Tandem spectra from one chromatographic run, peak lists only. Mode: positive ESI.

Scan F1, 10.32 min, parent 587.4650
LARGE, over 10%:
447.4558, 529.4324, 530.4356, 587.4670
SMALL, up to 10%:
98.1004, 105.0692, 107.0672, 109.1048, 111.1175, 125.1388, 132.0995, 137.1307, 140.1507, 142.9578, 143.0767, 148.0867, 151.1477, 163.9977, 165.1631, 189.1593, 191.1328, 207.1236, 235.2469, 244.1590, 283.2619, 304.3102, 310.1670, 321.2781, 358.3502, 411.4085, 469.4305, 472.4218, 489.3867, 508.4913, 531.4846, 534.5776

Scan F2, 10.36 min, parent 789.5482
LARGE, over 10%:
94.1265, 124.0845, 124.9954, 164.0083, 184.0724, 185.0769, 295.2774, 308.2547, 347.2483, 349.2749, 510.5528, 511.5713, 524.3675, 747.5030, 787.6114, 787.7941, 789.5446
SMALL, up to 10%:
112.1206, 123.1205, 125.0891, 130.0936, 145.0895, 145.9960, 181.0829, 223.1609, 260.1554, 333.2028, 350.2699, 369.4119, 482.5276, 510.2600, 511.6664, 627.6355, 634.5065, 659.5098, 747.4833

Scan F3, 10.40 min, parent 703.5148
LARGE, over 10%:
104.1048, 106.0650, 111.1155, 118.0825, 122.1057, 124.0901, 132.1053, 133.0849, 139.1489, 162.1055, 166.0981, 168.1048, 173.1274, 174.1450, 184.0724, 185.0739, 190.1186, 205.0218, 207.9982, 209.1868, 256.2964, 257.0862, 261.1788, 286.3082, 313.2669, 337.2822, 339.2989, 365.3006, 427.2630, 438.5147, 510.5512, 511.5667, 555.3984, 561.5293, 643.5089, 701.6398

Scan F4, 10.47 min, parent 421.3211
LARGE, over 10%:
111.1110, 133.1015, 150.0981, 158.9631, 169.0743, 172.9621, 182.0905, 185.1368, 200.2352, 201.2124, 204.0504, 211.0836, 235.0601, 249.0180, 286.3094, 322.3109, 331.0808, 363.1670, 390.4140, 403.3230, 419.2617, 419.4001, 421.3195
SMALL, up to 10%:
122.0667, 132.9937, 224.0948, 293.1336, 337.1522, 341.1679, 348.7881, 355.8696, 374.1770, 404.3296, 404.6774, 419.3602

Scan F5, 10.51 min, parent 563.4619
LARGE, over 10%:
95.0876, 111.1139, 123.0899, 124.0899, 129.9238, 137.1262, 143.9762, 149.1012, 165.1623, 167.1506, 205.0452, 250.1703, 254.2456, 254.2848, 258.2421, 282.3107, 283.3101, 338.3501, 359.3538, 405.0130, 435.0694, 443.4216, 501.4194, 501.4330, 501.4464, 502.4187, 503.4417, 504.4193, 510.5572, 511.5630, 517.3845, 520.5941, 521.5979, 543.5698, 561.4404, 563.4610

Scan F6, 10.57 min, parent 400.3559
LARGE, over 10%:
121.1065, 150.1004, 153.1255, 226.2512, 247.1143, 259.1935, 400.3542
SMALL, up to 10%:
179.1412, 297.1561, 333.2614, 375.4081, 398.4353

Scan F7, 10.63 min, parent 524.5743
LARGE, over 10%:
73.9517, 74.0441, 100.1085, 111.1214, 113.0004, 123.1143, 147.1106, 193.1944, 240.2695, 242.2487, 250.2519, 254.2829, 255.2858, 265.2790, 266.2803, 268.2465, 268.2986, 270.3036, 282.2711, 282.3112, 283.3274, 291.2379, 291.2956, 298.1134, 310.2851, 322.3505, 351.3657, 390.1316, 464.5348, 465.5224, 482.5367, 492.5488, 506.1079, 506.5021, 522.5947, 524.5744

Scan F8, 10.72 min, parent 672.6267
LARGE, over 10%:
96.0964, 124.0859, 132.1083, 138.1128, 149.0748, 162.0937, 167.0558, 177.1279, 193.2072, 207.1201, 230.1251, 236.9292, 251.2409, 264.2796, 308.2636, 319.2958, 328.2769, 346.1503, 355.2725, 413.2803, 428.2108, 459.4785, 475.4956, 505.4554, 615.4485, 647.9785, 669.4146, 669.5548, 669.5997, 672.6194
SMALL, up to 10%:
133.0867, 154.1607, 264.2021, 351.2764, 415.2870, 473.4580

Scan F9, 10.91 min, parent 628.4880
LARGE, over 10%:
560.5020, 561.5085, 562.5030, 571.4591
SMALL, up to 10%:
111.1400, 118.0807, 121.1000, 125.1360, 149.1400, 165.1214, 177.1170, 207.1273, 260.1558, 272.1274, 313.2838, 314.2763, 327.1139, 343.3040, 347.2388, 373.3773, 393.7789, 395.8011, 418.2932, 432.4735, 439.3669, 464.5247, 477.2143, 537.5802, 566.9317, 567.4382, 572.4517, 575.4965, 585.4852, 619.2883, 625.5400, 626.5712

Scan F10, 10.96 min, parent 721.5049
LARGE, over 10%:
97.1003, 124.0871, 125.0892, 125.1359, 173.1239, 184.0712, 187.0917, 247.0266, 247.2079, 249.2512, 295.3016, 329.2527, 420.2751, 436.4218, 440.5008, 453.5202, 480.7988, 486.8105, 495.3029, 519.4796, 551.3165, 560.4852, 561.5053, 607.3955, 608.3813, 611.5903, 658.7327, 662.0274, 663.0865, 663.4515, 664.3873, 664.4651, 685.4359, 718.5404, 719.4656, 719.5449

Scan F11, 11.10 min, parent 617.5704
LARGE, over 10%:
111.0975, 124.1023, 133.1047, 138.9305, 142.0642, 153.1871, 195.1657, 232.1588, 233.2110, 291.2661, 293.2882, 302.3344, 311.3249, 345.2794, 350.3288, 477.5312, 488.1412, 497.5210, 518.5183, 555.6542, 557.5568, 558.5317, 559.5350, 559.5892, 559.6773, 560.5852, 561.5856, 561.6354, 569.4451, 586.9443, 614.4605, 614.5789, 614.8104, 615.5733, 615.6839

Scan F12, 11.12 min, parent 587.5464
LARGE, over 10%:
137.1323, 173.1151, 248.2514, 264.2662, 275.7248, 283.2825, 303.2881, 305.2896, 306.2754, 307.2798, 307.3082, 308.2919, 309.2976, 323.3044, 324.3000, 325.3168, 326.3135, 529.4183, 531.4736, 544.5437, 584.4965, 584.6015, 585.5276
SMALL, up to 10%:
109.1056, 111.1205, 165.0999, 166.0975, 237.1934, 286.3039, 294.9379, 300.2893, 301.9326, 314.0755, 513.3875, 529.4642, 585.5504

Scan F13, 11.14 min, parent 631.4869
LARGE, over 10%:
109.0769, 111.0601, 111.1167, 123.1138, 124.0868, 125.1357, 128.0677, 135.1174, 166.0955, 207.9295, 243.2014, 264.2622, 277.1750, 280.2729, 292.2517, 306.2804, 308.2980, 309.3020, 325.3136, 335.2629, 364.3818, 471.3689, 509.4156, 510.5629, 511.6028, 512.4575, 560.5065, 561.4982, 562.5890, 571.4675, 572.4824, 573.4819, 628.4982, 629.4686, 629.5802, 631.4851

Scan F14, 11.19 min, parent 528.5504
LARGE, over 10%:
147.0557, 147.0870, 165.0942, 167.9233, 207.1552, 222.1659, 226.2557, 254.2857, 254.3136, 255.2877, 275.2596, 279.1582, 282.3295, 283.3225, 301.2835, 308.0249, 343.2360, 361.2839, 468.5331, 499.4598, 507.5722, 525.3391, 525.5803, 526.3510, 526.5294, 526.5673, 528.5499
SMALL, up to 10%:
176.0746, 252.7690, 270.0638, 296.3290, 303.1533, 436.4807, 466.5407, 479.2731, 525.6535

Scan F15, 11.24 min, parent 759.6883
LARGE, over 10%:
124.1072, 170.0951, 184.0995, 185.1083, 272.1320, 692.6243, 759.6851
SMALL, up to 10%:
97.0894, 112.0723, 125.0157, 132.1266, 144.1337, 164.1487, 166.1221, 166.1556, 167.2038, 186.1066, 195.0332, 207.2422, 259.3232, 355.1278, 375.1021, 411.3107, 471.2982, 477.4253, 504.3996, 510.6649, 539.6722, 560.6064, 607.4563, 672.7421, 698.5224, 755.5699, 756.5429, 757.6747, 757.7628

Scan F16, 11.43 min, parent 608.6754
LARGE, over 10%:
215.1037, 268.3065, 282.3159, 283.3193, 284.2957, 455.5029, 520.5894, 521.5786, 605.3779, 605.5497, 606.5632
SMALL, up to 10%:
98.0632, 109.1009, 130.0948, 162.1376, 170.1929, 226.9980, 255.2945, 259.2352, 259.8917, 272.1360, 291.2294, 311.2505, 311.3036, 329.2265, 370.3748, 464.5411, 468.5728, 483.5351, 522.5555, 552.2841, 590.6097, 590.6421, 591.5853, 591.6221, 608.6716

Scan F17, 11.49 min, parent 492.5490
LARGE, over 10%:
139.0838, 173.0378, 224.2406, 226.0152, 235.2459, 240.2675, 242.2856, 253.9701, 258.3000, 268.2914, 270.2845, 272.2890, 280.1707, 321.3089, 346.0204, 435.4346, 476.5068, 478.5374, 489.4346, 489.4995, 490.5168, 492.5507
SMALL, up to 10%:
164.0810, 166.0936, 182.8127, 227.2541, 256.2624, 286.3084, 305.1729, 308.3270, 373.7348, 419.3105, 446.3068, 485.2073, 488.7120, 491.0394

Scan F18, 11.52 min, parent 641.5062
LARGE, over 10%:
107.0702, 109.1015, 111.1143, 121.1015, 123.1157, 139.1473, 233.2245, 252.2697, 256.2863, 264.2658, 265.2702, 267.3076, 311.2815, 333.2922, 341.2884, 342.2975, 441.4607, 510.5650, 511.6195, 562.6111, 574.5149, 575.5052, 576.5198, 597.5557, 604.5536, 641.5096
SMALL, up to 10%:
133.0639, 159.1149, 167.1753, 221.2518, 255.2277, 296.3258, 369.3875, 447.4049, 450.4963, 543.4603

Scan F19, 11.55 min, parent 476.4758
LARGE, over 10%:
124.0854, 138.0810, 153.0750, 154.1294, 156.1819, 176.8034, 191.1385, 208.1691, 231.1943, 242.2833, 252.0864, 256.1709, 256.2600, 256.2886, 266.2775, 268.3184, 297.2151, 316.0153, 347.1569, 365.4315, 373.2166, 404.1058, 415.2339, 415.4405, 428.3336, 439.5256, 440.4721, 453.1271, 456.4505, 457.3257, 461.2705, 473.3231, 473.5134, 474.3898, 474.4568, 476.4762

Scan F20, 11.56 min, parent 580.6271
LARGE, over 10%:
132.9924, 191.1274, 200.1994, 223.0909, 228.2297, 231.0219, 237.2386, 254.2821, 255.2863, 261.1386, 262.2480, 264.2540, 269.3090, 282.2728, 282.3116, 283.3206, 284.3104, 298.3047, 299.3196, 311.2903, 312.2941, 336.3718, 436.3599, 447.3696, 464.5034, 465.3048, 492.5418, 493.4954, 510.5677, 520.5746, 521.3797, 521.5753, 562.5843, 563.6467, 577.4592, 577.5634

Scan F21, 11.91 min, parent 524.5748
LARGE, over 10%:
95.0839, 124.0902, 198.2293, 226.2503, 240.2655, 254.2829, 255.2893, 265.1398, 268.2994, 282.3156, 286.3133, 287.3156, 300.3209, 482.5014, 490.5352, 493.5450, 503.4998, 505.5128, 506.5766, 507.5266, 522.5970, 524.5823
SMALL, up to 10%:
100.1085, 161.1309, 189.0440, 201.0350, 253.2708, 258.2905, 261.0805, 272.2896, 284.2482, 380.4167, 447.2821, 464.5160, 482.5311, 521.0089

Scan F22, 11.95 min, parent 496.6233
LARGE, over 10%:
97.1158, 111.1347, 112.0293, 125.1582, 149.0012, 165.0277, 190.1742, 244.3033, 252.9913, 254.0263, 254.3214, 258.3200, 259.9537, 272.3414, 286.3523, 331.3178, 343.3036, 363.2731, 369.3263, 386.0614, 434.8983, 454.5544, 479.2854, 479.7387, 492.6693, 493.1504, 493.2431, 494.1928, 494.5669

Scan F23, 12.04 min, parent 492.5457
LARGE, over 10%:
478.5144, 490.4966, 492.5475
SMALL, up to 10%:
111.0910, 111.1141, 122.0942, 125.1306, 137.1345, 147.1189, 162.9943, 194.1127, 211.9404, 240.2542, 242.2849, 243.0826, 243.2903, 254.2819, 258.2764, 268.2892, 270.3069, 280.9645, 282.3186, 286.3091, 313.2234, 357.1878, 378.7983, 427.3064, 436.4811, 443.2346, 448.0771, 453.8093, 455.3519, 462.5272, 478.5432, 489.4774, 490.3725

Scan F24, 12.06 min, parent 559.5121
LARGE, over 10%:
124.0825, 163.0025, 220.9449, 233.1673, 270.2345, 270.8361, 280.2660, 281.2909, 282.2767, 299.2999, 308.2932, 373.1763, 513.4565, 526.1456, 550.6116, 556.5604, 557.4280, 557.6089, 559.5125
SMALL, up to 10%:
103.0427, 137.1350, 201.0480, 261.2108, 293.2820, 298.2766, 301.2190, 307.3086, 314.3020, 325.3137, 381.2021, 457.0774, 469.4070, 471.3600, 515.4132, 518.4503, 556.5227

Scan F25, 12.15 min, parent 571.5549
LARGE, over 10%:
104.0706, 311.2959, 312.2964
SMALL, up to 10%:
66.0927, 102.0914, 174.1123, 200.1769, 228.9723, 249.2292, 262.2710, 264.2685, 265.2726, 266.2775, 280.3050, 283.2642, 284.3245, 301.1594, 311.2181, 312.3307, 313.3069, 314.2870, 316.3094, 319.2682, 328.3174, 328.9985, 372.1587, 384.3437, 388.3338, 388.3606, 404.2472, 419.3407, 507.0848, 539.8390, 568.5699, 569.3199, 569.5211

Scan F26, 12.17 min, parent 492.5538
LARGE, over 10%:
139.0730, 147.1138, 156.1745, 166.0921, 167.0952, 186.1563, 209.0911, 216.1515, 240.2665, 242.2844, 242.9497, 244.2652, 258.2824, 268.3012, 282.3211, 291.1614, 311.2749, 333.2928, 478.5429, 490.5068, 492.5533
SMALL, up to 10%:
135.1188, 168.1787, 177.1553, 254.2903, 255.2984, 256.2989, 271.3181, 273.1928, 286.3044, 306.2845, 376.7561, 425.9987, 450.3628, 471.6844, 490.2964

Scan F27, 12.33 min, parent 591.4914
LARGE, over 10%:
121.0996, 193.0212, 215.1278, 250.2626, 254.2833, 280.2762, 307.3094, 308.2916, 309.0551, 309.2932, 310.3000, 325.3194, 326.3194, 456.3513, 478.8210, 577.6053, 588.5328, 589.4515, 589.5332, 591.4952
SMALL, up to 10%:
124.1260, 147.0617, 147.0810, 149.9637, 168.1564, 243.9242, 264.2601, 265.2629, 282.3044, 284.2880, 295.1950, 323.3003, 338.3308, 399.4307, 574.6061, 582.6083

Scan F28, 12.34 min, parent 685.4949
LARGE, over 10%:
99.1181, 118.0861, 123.0939, 124.0888, 126.1449, 139.1419, 165.1567, 181.1977, 215.1802, 273.3183, 279.1425, 297.2375, 300.2799, 301.2261, 327.2137, 370.3557, 375.2569, 377.3158, 386.3464, 387.2416, 413.3388, 466.5607, 495.5496, 496.9311, 613.7095, 616.2333, 617.5100, 618.5081, 618.6288, 619.5223, 627.5909, 628.5563, 641.6003, 682.5847, 683.5869, 683.6964

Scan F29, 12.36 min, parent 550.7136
LARGE, over 10%:
109.1157, 167.2034, 286.3590, 311.3654, 372.2711, 506.6026, 510.6826, 511.6544, 521.0698, 550.7170
SMALL, up to 10%:
110.0918, 123.1341, 125.1074, 127.1659, 151.1227, 175.0459, 239.1971, 249.1775, 254.3198, 264.3152, 270.3317, 280.3392, 282.3527, 284.3428, 286.3052, 306.2372, 314.3929, 461.5417, 496.5392, 507.4513, 509.9756, 516.6277, 531.6278, 548.4583, 548.6750, 548.8928

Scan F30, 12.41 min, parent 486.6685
LARGE, over 10%:
465.6804, 466.6864, 483.6974, 484.6955, 486.6671
SMALL, up to 10%:
101.0895, 107.1133, 111.1149, 115.1152, 118.1251, 132.1505, 135.1591, 172.1300, 179.1833, 192.0554, 203.2484, 249.2310, 254.0575, 265.1548, 332.9173, 337.3283, 345.2098, 482.6697, 483.9142, 484.3954

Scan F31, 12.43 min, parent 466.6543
LARGE, over 10%:
466.6540
SMALL, up to 10%:
130.1594, 132.1379, 137.1365, 138.1768, 151.1920, 193.0744, 208.0618, 273.8401, 276.0422, 329.7189, 443.0662, 445.1190, 450.8206, 464.4254

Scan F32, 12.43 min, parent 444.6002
LARGE, over 10%:
81.9156, 109.1236, 122.0695, 132.1493, 134.1152, 135.0793, 151.1994, 156.1082, 166.1611, 204.1772, 235.1862, 259.2677, 260.7776, 263.2491, 267.2381, 269.9489, 285.0460, 295.2182, 297.0109, 331.3744, 377.3102, 387.2298, 399.3611, 436.5121

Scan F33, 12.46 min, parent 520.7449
LARGE, over 10%:
123.1536, 134.0978, 135.0434, 135.1615, 138.1500, 148.9864, 159.0183, 169.9610, 178.1967, 269.1500, 280.3492, 306.3693, 331.3568, 335.3023, 371.1992, 394.0158, 407.4110, 448.4052, 465.1368, 480.6918, 482.6852, 493.5921, 502.6542, 503.6650, 505.6767, 506.6904, 517.5396, 518.7338, 519.0214, 520.7424

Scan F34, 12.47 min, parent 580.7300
LARGE, over 10%:
76.0708, 109.1217, 115.9792, 116.0863, 124.1064, 188.1048, 194.2090, 208.2559, 240.1044, 240.3055, 252.2995, 254.2832, 256.3051, 272.3384, 283.3254, 284.3351, 285.3371, 292.3368, 298.1194, 298.3539, 308.3300, 311.3452, 312.3468, 320.3845, 338.3944, 372.4084, 373.3296, 438.5295, 439.5125, 445.4462, 520.6622, 521.6565, 521.7451, 522.6900, 536.6483

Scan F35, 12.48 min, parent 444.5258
LARGE, over 10%:
151.1346, 185.0068, 292.1499, 315.2494, 397.0402, 444.5273
SMALL, up to 10%:
176.1071, 209.9980, 225.0780, 227.1076, 241.0510, 245.1485, 257.0008, 259.0956, 271.1946, 273.8923, 307.1766, 307.2985, 355.3040, 384.2476, 399.3449, 403.3713, 423.7324, 426.3390, 441.2980, 442.4304, 442.5141

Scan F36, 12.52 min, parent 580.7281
LARGE, over 10%:
95.1026, 123.1380, 124.1305, 135.0260, 135.1392, 175.0294, 185.7778, 210.1474, 217.1732, 225.0536, 242.8501, 242.9616, 254.3216, 256.2998, 265.2072, 286.3456, 298.3600, 306.2950, 308.3337, 310.3674, 311.3474, 312.3466, 321.2526, 418.3716, 466.5684, 501.1012, 511.6807, 520.6665, 521.6686, 521.7076, 537.6625, 562.6717, 578.6766, 580.7351

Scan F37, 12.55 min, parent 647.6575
LARGE, over 10%:
85.9659, 111.0651, 130.1050, 175.0579, 231.1326, 239.1809, 249.2197, 252.3123, 254.2852, 261.3166, 264.3050, 265.3064, 281.8237, 282.3262, 289.1762, 294.3476, 305.3591, 358.2575, 441.3846, 442.3782, 447.4728, 468.5475, 470.1798, 572.5910, 585.5690, 586.5903, 587.6378, 591.5830, 595.2682, 628.5264, 645.2521, 645.6357, 647.6595
SMALL, up to 10%:
277.2570, 559.5656, 644.6309

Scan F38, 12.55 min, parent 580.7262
LARGE, over 10%:
127.1672, 141.1597, 179.0892, 193.9726, 196.8934, 198.2542, 229.1813, 252.3047, 256.3026, 257.8831, 262.0048, 267.1557, 268.3365, 270.3379, 272.3371, 283.7593, 284.3468, 285.3085, 289.0546, 298.3540, 307.0602, 308.3329, 310.3456, 311.3366, 338.3844, 362.0830, 372.4066, 466.5644, 520.2997, 520.6570, 521.0618, 538.6672, 541.5475, 552.5856, 577.6454, 580.7341

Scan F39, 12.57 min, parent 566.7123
LARGE, over 10%:
96.1057, 97.1198, 112.1261, 165.1146, 166.1328, 210.2515, 211.1345, 212.2673, 214.8130, 226.2859, 242.2905, 253.3141, 256.2205, 256.2969, 264.3094, 283.3105, 284.3357, 298.3665, 311.3425, 313.3813, 361.2868, 426.4004, 466.4521, 467.6507, 471.5579, 510.7019, 520.6703, 521.6700, 522.6733, 548.6646, 549.4103, 564.5610, 564.7314, 566.7126

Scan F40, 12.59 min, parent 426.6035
LARGE, over 10%:
101.0959, 107.1075, 121.1348, 123.1165, 132.1475, 135.0437, 149.1494, 151.1983, 165.1774, 182.2244, 195.1672, 197.9405, 199.0412, 201.1899, 287.1593, 289.2451, 289.2687, 300.7415, 307.2337, 313.0737, 369.3333, 379.3533, 391.4796

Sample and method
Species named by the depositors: Pseudomonas aeruginosa group
Mass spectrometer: maXis
Material: sputum culture in artificial CF medium
Setting: pH 5
Health: cystic fibrosis
Data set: WinCF pH Experiments
MassIVE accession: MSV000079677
